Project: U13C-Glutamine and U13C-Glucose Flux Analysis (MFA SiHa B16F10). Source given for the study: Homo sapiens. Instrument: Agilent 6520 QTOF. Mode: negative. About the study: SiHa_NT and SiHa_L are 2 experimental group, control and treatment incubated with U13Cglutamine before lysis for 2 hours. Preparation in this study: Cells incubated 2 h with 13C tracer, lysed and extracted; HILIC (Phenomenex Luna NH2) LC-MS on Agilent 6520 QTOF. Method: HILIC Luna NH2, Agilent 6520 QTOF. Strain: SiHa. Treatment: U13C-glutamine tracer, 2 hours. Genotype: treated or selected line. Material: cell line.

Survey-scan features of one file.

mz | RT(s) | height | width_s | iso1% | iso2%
621.823 | 1589 | 1.4e3 | 59 | - | -
177.040 | 1589 | 1.3e3 | 11 | - | -
176.930 | 1590 | 2.2e3 | 16 | - | -
350.860 | 1590 | 1.8e3 | 76 | - | -
175.957 | 1590 | 1.7e3 | 88 | - | -
434.972 | 1590 | 1.4e3 | 59 | 41 | -
195.032 | 1590 | 1.4e3 | 44 | - | -
742.759 | 1590 | 1.2e3 | 62 | - | -
804.767 | 1590 | 1.1e3 | 76 | 69 | -
150.938 | 1590 | 1.1e3 | 71 | - | -
839.745 | 1590 | 1.0e3 | 42 | - | -
648.809 | 1590 | 1.0e3 | 21 | - | -
554.817 | 1591 | 2.3e3 | 298 | - | -
264.007 | 1592 | 1.5e3 | 46 | - | -
1030.015 | 1592 | 1.4e3 | 6 | - | -
544.848 | 1592 | 1.4e3 | 34 | - | -
967.995 | 1592 | 1.1e3 | 5 | - | -
319.888 | 1593 | 1.9e3 | 238 | - | -
516.814 | 1593 | 1.8e3 | 24 | - | -
762.765 | 1593 | 1.4e3 | 142 | - | -
254.906 | 1594 | 3.0e3 | 98 | - | -
417.871 | 1594 | 1.1e3 | 35 | - | -
313.898 | 1594 | 1.0e3 | 24 | - | -
673.768 | 1594 | 1.0e3 | 45 | - | -
778.770 | 1594 | 1.0e3 | 22 | - | -
582.811 | 1594 | 9.8e2 | 90 | - | -
235.923 | 1594 | 9.4e2 | 8 | - | -
392.851 | 1595 | 1.5e3 | 34 | - | -
307.081 | 1595 | 1.3e3 | 18 | - | -
168.965 | 1595 | 1.3e3 | 6 | - | -
624.818 | 1595 | 9.3e2 | 41 | - | -
595.798 | 1596 | 2.3e3 | 20 | - | -
551.815 | 1596 | 1.9e3 | 27 | - | -
208.069 | 1596 | 1.4e3 | 18 | - | -
654.750 | 1596 | 1.3e3 | 43 | - | -
786.758 | 1596 | 1.2e3 | 24 | - | -
514.950 | 1596 | 1.2e3 | 8 | - | -
598.823 | 1596 | 1.1e3 | 52 | - | -
659.790 | 1596 | 1.0e3 | 67 | - | -
314.878 | 1597 | 2.2e3 | 16 | - | -
452.823 | 1597 | 1.2e3 | 23 | - | -
177.042 | 1599 | 1.5e3 | 11 | - | -
196.995 | 1599 | 9.8e2 | 8 | - | -
559.808 | 1600 | 1.4e3 | 63 | - | -
276.925 | 1600 | 1.3e3 | 35 | - | -
381.903 | 1600 | 1.1e3 | 23 | - | -
623.822 | 1601 | 1.1e3 | 34 | - | -
551.807 | 1602 | 1.7e3 | 6 | - | -
285.094 | 1602 | 1.5e3 | 40 | - | -
216.913 | 1602 | 1.0e3 | 34 | - | -
555.814 | 1602 | 9.5e2 | 32 | - | -
956.976 | 1603 | 2.4e3 | 4 | - | -
716.760 | 1603 | 1.6e3 | 240 | 60 | -
320.885 | 1603 | 1.4e3 | 36 | - | -
606.000 | 1603 | 1.2e3 | 6 | - | -
356.995 | 1604 | 1.8e3 | 60 | - | -
314.885 | 1604 | 1.8e3 | 6 | - | -
514.946 | 1604 | 1.3e3 | 181 | - | -
196.992 | 1604 | 1.0e3 | 7 | - | -
134.970 | 1604 | 9.9e2 | 8 | - | -
576.820 | 1605 | 1.3e3 | 33 | - | -
561.807 | 1605 | 1.2e3 | 9 | - | -
698.760 | 1605 | 1.2e3 | 29 | - | -
538.804 | 1605 | 1.2e3 | 26 | - | -
553.818 | 1606 | 2.9e3 | 257 | - | -
265.008 | 1606 | 9.5e2 | 12 | - | -
613.786 | 1607 | 1.7e3 | 223 | - | -
320.888 | 1607 | 1.2e3 | 22 | - | -
628.745 | 1607 | 1.1e3 | 110 | - | -
521.843 | 1607 | 1.0e3 | 12 | - | -
177.038 | 1608 | 1.3e3 | 16 | - | -
275.882 | 1609 | 2.7e3 | 110 | - | -
168.964 | 1609 | 1.5e3 | 84 | - | -
195.907 | 1610 | 1.9e3 | 21 | - | -
176.979 | 1610 | 1.1e3 | 21 | - | -
313.903 | 1610 | 1.0e3 | 14 | - | -
270.931 | 1611 | 9.7e2 | 11 | - | -
550.768 | 1613 | 2.6e3 | 130 | - | -
276.880 | 1613 | 2.1e3 | 161 | - | -
492.801 | 1613 | 1.9e3 | 151 | - | -
643.356 | 1613 | 9.4e2 | 10 | - | -
956.967 | 1614 | 1.1e3 | 8 | - | -
508.812 | 1614 | 1.0e3 | 38 | - | -
433.295 | 1615 | 2.2e3 | 7 | - | -
361.189 | 1615 | 1.3e3 | 18 | - | -
285.095 | 1615 | 1.3e3 | 7 | - | -
390.965 | 1616 | 1.5e3 | 40 | - | -
235.922 | 1617 | 1.3e3 | 27 | - | -
623.363 | 1618 | 1.1e3 | 8 | - | -
176.929 | 1619 | 1.8e3 | 9 | - | -
296.882 | 1619 | 1.1e3 | 33 | - | -
275.881 | 1620 | 1.9e3 | 25 | - | -
330.994 | 1620 | 1.7e3 | 12 | - | -
270.883 | 1621 | 1.9e3 | 132 | - | -
295.891 | 1621 | 1.7e3 | 25 | - | -
685.367 | 1621 | 1.1e3 | 24 | - | -
345.015 | 1622 | 1.5e3 | 26 | - | -
390.249 | 1622 | 1.4e3 | 12 | - | -
150.936 | 1622 | 1.0e3 | 22 | - | -
477.284 | 1622 | 1.0e3 | 24 | - | -
268.157 | 1623 | 1.9e3 | 12 | - | -
609.352 | 1623 | 1.4e3 | 14 | - | -
621.356 | 1623 | 1.0e3 | 17 | - | -
626.338 | 1623 | 1.0e3 | 9 | - | -
683.363 | 1623 | 9.5e2 | 14 | - | -
448.269 | 1624 | 1.5e3 | 5 | - | -
592.324 | 1624 | 1.2e3 | 14 | - | -
474.286 | 1624 | 9.9e2 | 20 | - | -
489.289 | 1625 | 1.2e3 | 11 | - | -
318.149 | 1625 | 1.1e3 | 37 | - | -
657.355 | 1625 | 9.7e2 | 11 | - | -
656.345 | 1625 | 9.7e2 | 24 | - | -
423.272 | 1626 | 1.3e3 | 31 | - | -
609.344 | 1626 | 1.1e3 | 10 | - | -
581.356 | 1626 | 1.1e3 | 14 | - | -
574.312 | 1626 | 1.1e3 | 17 | - | -
175.960 | 1626 | 1.0e3 | 14 | - | -
625.357 | 1626 | 9.7e2 | 9 | - | -
652.356 | 1626 | 9.6e2 | 18 | - | -
460.298 | 1627 | 1.3e3 | 23 | - | -
651.366 | 1627 | 1.2e3 | 18 | - | -
491.294 | 1627 | 1.1e3 | 19 | - | -
637.359 | 1627 | 1.0e3 | 13 | - | -
717.388 | 1627 | 9.5e2 | 33 | - | -
673.374 | 1628 | 1.3e3 | 15 | - | -
623.361 | 1628 | 1.2e3 | 10 | - | -
476.301 | 1628 | 1.2e3 | 21 | - | -
450.290 | 1628 | 1.1e3 | 58 | - | -
649.364 | 1628 | 9.3e2 | 27 | - | -
460.304 | 1629 | 1.2e3 | 9 | - | -
644.360 | 1629 | 1.1e3 | 29 | - | -
671.359 | 1629 | 1.1e3 | 16 | - | -
675.371 | 1629 | 1.0e3 | 29 | - | -
293.177 | 1630 | 2.1e3 | 39 | - | -
171.139 | 1630 | 1.2e3 | 34 | - | -
193.061 | 1630 | 1.2e3 | 8 | - | -
495.299 | 1630 | 1.1e3 | 13 | - | -
519.324 | 1631 | 1.4e3 | 21 | - | -
196.993 | 1631 | 1.4e3 | 24 | - | -
268.154 | 1631 | 1.3e3 | 52 | - | -
553.340 | 1631 | 9.9e2 | 11 | - | -
699.389 | 1632 | 1.9e3 | 42 | 58 | -
617.351 | 1632 | 1.6e3 | 31 | - | -
659.361 | 1632 | 1.1e3 | 20 | 62 | -
631.345 | 1632 | 1.0e3 | 9 | - | -
674.374 | 1632 | 9.6e2 | 13 | - | -
639.361 | 1632 | 9.4e2 | 9 | - | -
475.303 | 1633 | 2.5e3 | 69 | - | -
643.365 | 1633 | 2.0e3 | 51 | - | -
390.248 | 1633 | 1.6e3 | 8 | - | -
462.276 | 1633 | 1.2e3 | 12 | - | -
120.036 | 1633 | 1.2e3 | 12 | - | -
791.417 | 1633 | 1.0e3 | 13 | - | -
483.301 | 1633 | 9.7e2 | 34 | - | -
651.357 | 1633 | 9.7e2 | 31 | - | -
446.274 | 1633 | 9.5e2 | 9 | - | -
285.048 | 1634 | 2.7e3 | 71 | - | -
459.307 | 1634 | 2.5e3 | 55 | - | -
349.025 | 1634 | 2.4e3 | 17 | - | -
315.254 | 1634 | 2.0e3 | 18 | - | -
261.128 | 1634 | 1.5e3 | 16 | - | -
591.335 | 1634 | 1.5e3 | 61 | - | -
783.426 | 1634 | 1.2e3 | 27 | 56 | -
657.356 | 1634 | 1.1e3 | 25 | - | -
350.101 | 1634 | 1.1e3 | 8 | - | -
625.356 | 1634 | 1.0e3 | 23 | - | -
393.157 | 1634 | 9.7e2 | 38 | - | -
503.292 | 1634 | 9.4e2 | 13 | - | -
473.290 | 1635 | 1.9e3 | 84 | - | -
448.270 | 1635 | 1.7e3 | 49 | - | -
581.364 | 1635 | 1.5e3 | 46 | - | -
701.383 | 1635 | 1.4e3 | 24 | - | -
417.269 | 1635 | 1.2e3 | 40 | - | -
623.368 | 1635 | 1.2e3 | 13 | - | -
635.360 | 1635 | 1.1e3 | 9 | - | -
428.000 | 1635 | 1.0e3 | 12 | - | -
737.380 | 1635 | 1.0e3 | 14 | - | -
487.287 | 1635 | 9.8e2 | 22 | - | -
523.291 | 1635 | 9.7e2 | 10 | - | -
751.373 | 1635 | 9.6e2 | 16 | - | -
607.380 | 1636 | 2.4e3 | 52 | - | -
408.992 | 1636 | 1.9e3 | 20 | - | -
177.040 | 1636 | 1.6e3 | 9 | - | -
380.978 | 1636 | 1.2e3 | 16 | - | -
621.351 | 1636 | 9.3e2 | 21 | - | -
330.991 | 1637 | 2.2e3 | 10 | - | -
445.290 | 1637 | 1.5e3 | 15 | - | -
659.355 | 1637 | 1.2e3 | 14 | - | -
259.922 | 1637 | 1.1e3 | 18 | - | -
270.933 | 1637 | 9.6e2 | 24 | - | -
533.319 | 1637 | 9.6e2 | 6 | - | -
416.269 | 1638 | 3.2e3 | 61 | - | -
461.290 | 1638 | 2.5e3 | 71 | - | -
349.075 | 1638 | 2.4e3 | 18 | - | -
427.002 | 1638 | 2.1e3 | 24 | - | -
199.171 | 1638 | 1.7e3 | 19 | - | -
673.366 | 1638 | 1.3e3 | 29 | - | -
449.290 | 1639 | 3.3e3 | 60 | - | -
157.124 | 1639 | 1.4e3 | 29 | - | -
609.358 | 1639 | 1.3e3 | 9 | - | -
